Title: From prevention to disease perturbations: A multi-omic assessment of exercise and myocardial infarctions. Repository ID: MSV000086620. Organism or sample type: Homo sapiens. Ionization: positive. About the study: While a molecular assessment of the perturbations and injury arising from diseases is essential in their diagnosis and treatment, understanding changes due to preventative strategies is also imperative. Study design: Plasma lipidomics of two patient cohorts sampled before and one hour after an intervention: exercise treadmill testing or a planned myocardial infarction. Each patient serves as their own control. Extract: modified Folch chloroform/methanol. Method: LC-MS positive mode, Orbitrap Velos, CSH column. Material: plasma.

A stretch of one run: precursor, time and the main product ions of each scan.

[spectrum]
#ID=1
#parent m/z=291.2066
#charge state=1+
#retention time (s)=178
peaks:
'273.211' '100'
'260.162' '59'
'232.770' '17'
'274.236' '17'
'248.184' '17'
'259.231' '14'
'255.024' '13'
'245.222' '12'
'165.112' '12'
'247.280' '11'
'263.312' '9'
'135.082' '8'
'203.135' '7'
'145.191' '7'
'219.224' '6'
'256.261' '6'
'228.217' '6'
'250.215' '5'

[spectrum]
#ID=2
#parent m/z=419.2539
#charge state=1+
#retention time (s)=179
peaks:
'401.322' '100'
'275.120' '89'
'402.359' '80'
'256.200' '77'
'257.159' '77'
'334.107' '73'
'359.015' '62'
'361.059' '52'
'337.025' '50'
'127.155' '47'
'293.271' '42'
'167.079' '35'
'168.184' '34'
'321.223' '30'
'299.221' '28'
'387.342' '27'
'85.105' '21'
'386.382' '21'

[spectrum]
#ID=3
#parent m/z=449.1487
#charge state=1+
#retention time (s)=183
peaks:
'393.086' '100'
'337.023' '56'
'449.145' '22'
'260.992' '19'
'328.832' '6'

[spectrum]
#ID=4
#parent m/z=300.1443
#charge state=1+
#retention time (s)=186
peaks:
'283.190' '100'
'282.294' '100'
'241.180' '53'
'281.270' '42'
'99.123' '20'
'199.067' '14'
'210.169' '13'
'271.241' '12'
'242.946' '11'
'264.181' '8'
'223.259' '7'
'270.024' '7'
'286.250' '6'
'188.044' '6'
'228.112' '6'
'268.125' '6'
'242.124' '5'
'214.945' '5'

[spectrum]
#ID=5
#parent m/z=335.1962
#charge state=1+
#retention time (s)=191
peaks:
'303.145' '100'
'260.171' '54'
'261.102' '12'

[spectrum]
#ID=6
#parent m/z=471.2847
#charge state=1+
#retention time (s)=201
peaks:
'291.175' '100'
'303.173' '12'
'181.069' '9'
'304.202' '5'

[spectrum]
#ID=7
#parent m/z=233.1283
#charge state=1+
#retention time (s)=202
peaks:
'148.196' '100'
'189.166' '21'
'177.097' '19'
'215.261' '17'
'58.057' '13'
'173.151' '11'
'205.162' '9'
'149.108' '6'
'187.111' '6'
'162.162' '5'
'191.128' '4'

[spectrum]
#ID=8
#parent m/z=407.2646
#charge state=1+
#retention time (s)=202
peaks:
'210.087' '100'
'164.922' '35'
'128.953' '22'
'192.076' '13'
'261.723' '8'
'403.652' '8'
'236.236' '7'
'171.054' '7'
'154.112' '7'
'126.831' '6'

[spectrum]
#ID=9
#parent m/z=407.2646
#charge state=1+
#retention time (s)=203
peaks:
'389.174' '100'
'346.818' '45'
'362.995' '34'
'349.080' '24'
'348.011' '19'
'370.731' '17'
'322.939' '16'
'390.178' '16'
'365.103' '13'
'307.047' '12'
'351.160' '11'
'164.935' '10'
'321.894' '10'
'315.283' '10'
'335.153' '9'
'372.025' '9'
'343.923' '9'
'169.042' '9'

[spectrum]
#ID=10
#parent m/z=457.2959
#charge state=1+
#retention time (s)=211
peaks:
'165.091' '100'
'166.094' '58'
'304.210' '37'
'457.296' '27'
'303.207' '18'

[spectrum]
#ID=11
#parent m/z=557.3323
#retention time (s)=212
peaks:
'422.212' '100'
'448.191' '81'
'292.147' '11'
'164.921' '9'
'128.954' '7'
'380.165' '6'
'290.089' '5'
'155.184' '5'
'133.926' '5'
'306.719' '5'
'172.990' '5'
'363.052' '5'
'205.028' '4'
'296.957' '4'
'188.232' '4'

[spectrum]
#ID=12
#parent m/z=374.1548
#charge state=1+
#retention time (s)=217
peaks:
'176.116' '100'
'177.138' '24'
'148.037' '7'

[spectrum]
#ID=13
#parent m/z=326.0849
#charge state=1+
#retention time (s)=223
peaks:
'308.275' '100'
'307.216' '58'
'309.259' '25'
'253.255' '19'
'290.241' '15'
'254.217' '15'
'267.705' '10'
'282.150' '8'
'269.204' '8'
'199.224' '8'
'170.120' '8'
'294.230' '7'
'283.204' '6'
'168.172' '6'
'227.203' '6'
'243.986' '5'
'236.274' '5'
'137.059' '5'

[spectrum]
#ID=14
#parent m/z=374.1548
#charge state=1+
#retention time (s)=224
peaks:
'374.155' '100'
'176.082' '54'
'177.086' '12'
'148.050' '3'

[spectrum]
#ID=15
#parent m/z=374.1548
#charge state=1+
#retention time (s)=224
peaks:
'176.044' '100'
'177.031' '23'
'147.989' '8'

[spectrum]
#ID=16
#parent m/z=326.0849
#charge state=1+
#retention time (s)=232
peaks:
'308.223' '100'
'309.051' '26'
'290.059' '13'
'244.851' '9'
'280.231' '8'
'266.135' '8'
'298.190' '8'
'307.100' '8'
'294.260' '7'
'277.102' '6'
'194.076' '6'
'268.124' '4'

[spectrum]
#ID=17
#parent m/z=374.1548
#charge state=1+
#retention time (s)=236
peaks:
'374.155' '100'
'176.082' '55'
'177.085' '12'
'148.050' '3'

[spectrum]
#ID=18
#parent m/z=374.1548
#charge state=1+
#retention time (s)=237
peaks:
'176.148' '100'
'177.100' '61'
'357.245' '57'
'356.408' '32'
'315.084' '28'
'316.305' '27'
'358.052' '19'
'314.276' '16'
'277.157' '16'
'288.869' '15'
'258.865' '15'
'337.929' '13'
'364.993' '13'
'148.187' '11'
'350.963' '11'
'339.129' '11'
'138.074' '10'
'310.988' '10'

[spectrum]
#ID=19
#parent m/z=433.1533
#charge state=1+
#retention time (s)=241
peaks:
'377.057' '100'
'321.041' '43'
'335.131' '34'
'415.327' '31'
'279.085' '28'
'215.163' '15'
'322.877' '12'
'414.400' '12'
'245.026' '11'
'223.030' '11'
'397.350' '10'
'416.234' '10'
'396.368' '8'
'271.103' '7'
'379.307' '5'
'374.918' '5'
'388.280' '4'

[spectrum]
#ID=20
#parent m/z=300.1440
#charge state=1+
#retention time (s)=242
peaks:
'283.191' '100'
'282.241' '12'

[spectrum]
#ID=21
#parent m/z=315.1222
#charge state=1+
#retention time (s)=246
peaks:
'297.283' '100'
'187.202' '46'
'149.138' '25'
'255.070' '18'
'256.980' '16'
'269.291' '15'
'279.187' '8'
'165.075' '7'
'287.238' '6'
'111.032' '6'
'273.127' '6'
'241.197' '5'
'277.050' '4'

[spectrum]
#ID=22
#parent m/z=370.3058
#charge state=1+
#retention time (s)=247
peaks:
'334.301' '100'
'243.184' '57'
'287.243' '48'
'273.165' '40'
'161.035' '38'
'244.232' '35'
'311.076' '35'
'284.973' '33'
'229.199' '33'
'352.274' '31'
'310.055' '31'
'274.268' '29'
'314.263' '29'
'234.239' '29'
'312.267' '28'
'135.133' '27'
'258.196' '26'
'233.252' '24'

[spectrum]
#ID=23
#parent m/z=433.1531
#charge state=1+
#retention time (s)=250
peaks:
'377.060' '100'
'321.021' '37'
'335.131' '35'
'279.085' '33'
'215.215' '15'
'244.988' '12'
'223.020' '10'
'415.316' '10'
'271.177' '7'
'397.373' '4'
'396.486' '4'

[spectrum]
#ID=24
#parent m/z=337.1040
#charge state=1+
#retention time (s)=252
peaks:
'337.104' '100'
'224.125' '6'

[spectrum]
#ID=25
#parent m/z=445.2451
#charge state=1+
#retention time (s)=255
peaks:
'445.244' '100'
'128.953' '30'
'300.144' '26'
'164.920' '15'
'340.388' '13'
'416.264' '13'
'437.483' '13'
'441.796' '12'
'373.287' '12'
'90.043' '12'
'417.812' '12'
'194.849' '12'
'337.025' '11'

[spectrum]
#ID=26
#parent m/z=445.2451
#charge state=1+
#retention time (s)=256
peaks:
'428.998' '100'
'427.324' '31'
'386.969' '16'
'363.065' '16'
'385.138' '14'
'333.085' '13'
'341.109' '8'
'360.061' '7'
'408.984' '6'
'401.235' '6'
'343.106' '5'
'325.275' '5'
'360.813' '5'
'410.244' '5'
'346.977' '4'

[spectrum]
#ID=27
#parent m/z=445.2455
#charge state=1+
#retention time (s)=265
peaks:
'445.243' '100'
'341.016' '48'
'128.953' '36'
'300.145' '29'
'204.941' '23'
'343.129' '22'
'220.973' '18'
'145.104' '16'
'110.909' '16'
'331.873' '16'
'222.038' '15'
'171.839' '15'
'399.292' '14'
'328.134' '14'
'252.222' '13'
'255.249' '13'

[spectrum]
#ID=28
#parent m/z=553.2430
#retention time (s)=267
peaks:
'495.190' '100'
'439.127' '29'
'553.248' '18'
'493.064' '5'
'128.953' '5'
'107.059' '5'
'164.183' '4'
'219.186' '4'
'122.889' '4'
'171.177' '4'
'212.202' '4'
'164.919' '4'
'332.773' '4'

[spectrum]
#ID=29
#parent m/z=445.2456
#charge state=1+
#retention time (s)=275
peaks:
'429.018' '100'
'427.398' '22'
'387.096' '16'
'385.214' '13'
'363.063' '11'
'333.193' '7'
'401.047' '6'
'277.108' '5'
'409.112' '5'
'435.713' '4'
'299.062' '4'
'403.047' '4'

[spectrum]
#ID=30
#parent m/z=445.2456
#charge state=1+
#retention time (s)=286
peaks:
'429.122' '100'
'427.200' '62'
'333.187' '20'
'389.253' '20'
'385.053' '20'
'386.932' '17'
'428.255' '16'
'362.984' '16'
'360.257' '15'
'400.683' '12'
'409.239' '12'
'357.302' '10'
'381.385' '7'
'341.066' '7'
'281.178' '5'
'437.241' '5'
'325.231' '4'

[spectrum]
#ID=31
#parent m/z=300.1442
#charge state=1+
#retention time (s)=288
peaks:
'282.284' '100'
'281.226' '48'
'283.330' '38'
'263.971' '25'
'227.107' '20'
'265.160' '12'
'246.293' '11'
'239.819' '10'
'199.131' '9'
'241.071' '6'
'254.283' '6'
'184.967' '6'
'228.239' '6'
'242.226' '5'
'90.108' '5'
'179.100' '5'
'245.293' '4'

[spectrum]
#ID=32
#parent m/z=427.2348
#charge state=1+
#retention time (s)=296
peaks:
'315.189' '100'
'185.098' '56'
'269.108' '48'
'410.320' '44'
'409.353' '26'
'203.134' '26'
'297.200' '16'
'287.233' '8'
'368.920' '8'
'367.014' '7'
'399.096' '7'
'314.163' '5'
'338.361' '5'
'129.054' '5'
'341.952' '4'
'383.145' '4'

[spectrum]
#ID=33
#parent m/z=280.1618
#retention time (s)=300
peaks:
'262.264' '100'
'263.237' '78'
'244.219' '40'
'245.226' '29'
'206.145' '17'
'261.311' '10'
'205.111' '7'
'178.173' '6'
'164.138' '5'
'163.121' '5'
'243.288' '5'
'223.200' '4'
'149.180' '4'

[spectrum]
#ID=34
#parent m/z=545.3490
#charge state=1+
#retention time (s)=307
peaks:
'527.376' '100'
'249.854' '73'
'462.908' '48'
'509.246' '47'
'526.547' '42'
'485.018' '40'
'460.188' '36'
'318.317' '33'
'536.098' '27'
'486.708' '25'
'487.406' '22'
'500.968' '19'
'489.214' '19'
'425.215' '15'
'436.738' '15'
'447.136' '15'
'363.072' '14'
'417.066' '14'

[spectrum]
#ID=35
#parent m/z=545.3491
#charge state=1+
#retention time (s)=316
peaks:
'485.151' '100'
'249.921' '100'
'487.021' '70'
'527.354' '68'
'526.264' '45'
'528.245' '36'
'509.168' '36'
'536.462' '35'
'489.098' '29'
'463.089' '27'
'460.168' '26'
'425.420' '25'
'462.172' '21'
'164.887' '19'
'510.447' '16'
'314.329' '16'
'529.178' '16'
'167.909' '16'

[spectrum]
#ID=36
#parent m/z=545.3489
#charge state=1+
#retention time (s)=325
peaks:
'485.112' '100'
'526.372' '93'
'527.243' '84'
'528.076' '61'
'487.187' '59'
'489.124' '49'
'500.888' '33'
'249.902' '32'
'425.192' '29'
'179.088' '26'
'164.943' '26'
'509.217' '24'
'445.072' '23'
'486.011' '22'
'360.189' '22'
'314.309' '22'
'439.529' '22'
'431.207' '22'

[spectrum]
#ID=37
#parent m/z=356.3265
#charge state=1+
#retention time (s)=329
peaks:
'339.150' '100'
'318.304' '93'
'338.103' '85'
'296.171' '40'
'300.299' '36'
'315.100' '28'
'282.170' '26'
'298.068' '23'
'271.137' '22'
'266.084' '21'
'320.138' '21'
'341.137' '17'
'324.198' '16'
'311.288' '15'
'244.306' '14'
'181.176' '13'
'274.941' '13'
'328.765' '13'

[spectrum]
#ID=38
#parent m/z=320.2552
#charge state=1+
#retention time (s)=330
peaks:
'263.007' '100'
'263.988' '52'

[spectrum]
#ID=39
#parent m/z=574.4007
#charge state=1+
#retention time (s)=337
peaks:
'455.188' '100'
'376.172' '75'
'375.169' '72'
'371.285' '38'
'246.011' '37'
'343.010' '35'
'284.155' '34'
'400.458' '34'
'125.836' '34'
'164.814' '33'
'320.980' '32'
'267.983' '31'
'286.294' '30'
'109.086' '30'
'122.886' '30'
'352.869' '30'
'124.912' '29'
'512.558' '27'

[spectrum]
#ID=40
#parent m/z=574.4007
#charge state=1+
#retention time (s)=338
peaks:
'556.606' '100'
'488.368' '80'
'557.512' '67'
'565.740' '47'
'566.531' '35'
'455.312' '35'
'487.292' '34'
'555.829' '26'
'514.262' '22'
'516.147' '18'
'481.412' '17'
'485.149' '15'
'320.298' '13'
'551.005' '12'
'486.318' '11'
'273.209' '10'
'489.142' '10'
'432.212' '10'

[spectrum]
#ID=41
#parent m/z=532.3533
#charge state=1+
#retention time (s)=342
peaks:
'375.172' '100'
'431.234' '85'
'487.297' '31'
'532.354' '5'
'319.109' '4'

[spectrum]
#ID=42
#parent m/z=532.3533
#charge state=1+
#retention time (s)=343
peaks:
'487.256' '100'
'431.200' '24'

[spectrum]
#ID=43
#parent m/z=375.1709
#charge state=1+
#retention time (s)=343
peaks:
'319.109' '100'
'375.172' '64'
'263.047' '53'
'320.113' '7'

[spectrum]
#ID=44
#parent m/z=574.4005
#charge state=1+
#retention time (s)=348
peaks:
'556.450' '100'
'488.324' '62'
'487.290' '45'
'557.403' '28'
'514.184' '23'
'455.217' '21'
'555.340' '15'
'565.785' '10'
'539.392' '10'
'516.157' '10'
'517.174' '9'
'473.222' '8'
'545.219' '8'
'291.032' '8'
'538.385' '7'
'546.411' '7'
'449.148' '6'
'510.285' '6'

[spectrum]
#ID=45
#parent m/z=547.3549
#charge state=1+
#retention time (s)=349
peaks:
'538.281' '100'
'529.423' '71'
'530.365' '52'
'538.941' '28'
'528.461' '24'
'487.334' '16'
'488.351' '14'
'475.164' '12'
'432.285' '5'
'531.113' '4'
'475.980' '4'

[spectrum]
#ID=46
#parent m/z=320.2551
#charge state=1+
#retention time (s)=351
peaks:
'263.059' '100'
'264.037' '33'

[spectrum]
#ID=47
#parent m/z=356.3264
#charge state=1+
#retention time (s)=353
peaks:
'338.257' '100'
'255.173' '53'
'339.180' '47'
'300.326' '32'
'256.134' '26'
'283.169' '24'
'320.214' '24'
'314.929' '18'
'318.270' '16'
'282.193' '16'
'241.239' '16'
'246.297' '14'
'288.107' '14'
'313.138' '12'
'300.968' '11'
'216.119' '11'
'268.995' '10'
'215.189' '10'

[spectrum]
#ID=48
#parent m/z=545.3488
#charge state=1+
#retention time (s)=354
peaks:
'526.290' '100'
'527.390' '39'
'184.124' '26'
'185.119' '13'
'525.307' '11'
'485.350' '5'
'524.400' '5'

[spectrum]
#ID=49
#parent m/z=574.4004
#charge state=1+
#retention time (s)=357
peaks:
'488.361' '100'
'487.417' '47'
'556.409' '28'
'455.247' '27'
'482.253' '16'
'481.347' '13'
'431.245' '11'
'557.401' '10'
'565.598' '8'
'458.985' '7'
'486.593' '7'
'564.807' '6'
'280.266' '5'
'432.157' '5'
'555.490' '5'
'529.485' '4'
'461.251' '4'

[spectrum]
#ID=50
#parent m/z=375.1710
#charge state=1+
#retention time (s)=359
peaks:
'319.109' '100'
'375.172' '61'
'263.047' '49'

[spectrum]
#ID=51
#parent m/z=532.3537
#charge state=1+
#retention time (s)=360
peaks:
'375.172' '100'
'431.234' '84'
'487.297' '31'
'532.355' '5'

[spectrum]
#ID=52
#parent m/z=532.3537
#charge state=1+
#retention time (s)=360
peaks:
'487.232' '100'
'431.184' '24'

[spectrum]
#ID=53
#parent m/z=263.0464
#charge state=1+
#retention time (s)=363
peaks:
'245.231' '100'
'109.109' '8'
'165.198' '7'
'149.197' '7'
'151.199' '6'
'189.073' '5'
'95.097' '5'

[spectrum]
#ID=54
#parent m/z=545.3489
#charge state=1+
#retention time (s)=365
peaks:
'483.140' '100'
'484.243' '86'
'526.383' '78'
'527.400' '48'
'184.090' '25'
'345.185' '19'
'346.156' '12'
'467.002' '9'
'185.082' '8'
'508.932' '8'
'168.168' '8'
'502.870' '7'
'257.995' '7'
'318.332' '6'
'250.190' '6'
'525.269' '6'
'510.472' '5'
'320.150' '5'

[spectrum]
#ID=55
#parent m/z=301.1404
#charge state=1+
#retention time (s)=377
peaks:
'301.143' '100'
'283.241' '51'
'265.207' '14'
'284.317' '7'
'245.168' '6'
'282.252' '6'
'247.260' '5'
'240.176' '4'
'241.086' '3'

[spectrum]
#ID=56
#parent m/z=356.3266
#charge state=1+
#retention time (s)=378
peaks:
'339.219' '100'
'320.233' '42'
'227.133' '21'
'338.229' '17'
'337.332' '16'
'281.207' '10'
'300.215' '10'
'265.268' '9'
'296.141' '8'
'299.249' '7'
'255.234' '6'
'321.168' '6'
'268.024' '6'
'116.106' '5'
'297.049' '5'

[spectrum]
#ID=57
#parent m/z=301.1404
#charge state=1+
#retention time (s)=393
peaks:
'283.206' '100'
'265.229' '20'
'282.260' '15'
'284.219' '12'
'247.180' '11'
'245.100' '11'
'255.210' '9'
'240.180' '9'
'241.090' '5'

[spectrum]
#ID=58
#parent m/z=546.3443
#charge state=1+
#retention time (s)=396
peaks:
'184.073' '100'
'104.107' '34'
'185.077' '25'
'527.333' '11'
'105.110' '8'
'186.077' '6'
'528.335' '4'

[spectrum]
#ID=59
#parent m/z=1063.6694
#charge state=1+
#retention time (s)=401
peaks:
'544.281' '100'
'520.312' '86'
'647.378' '27'
'623.392' '26'
'502.314' '14'
'526.295' '14'
'558.335' '6'
'534.325' '6'

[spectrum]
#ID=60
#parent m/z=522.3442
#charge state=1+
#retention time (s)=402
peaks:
'184.073' '100'
'104.107' '36'
'185.077' '33'
'186.077' '14'
'105.110' '10'
'522.345' '7'
'503.333' '7'
'504.335' '5'
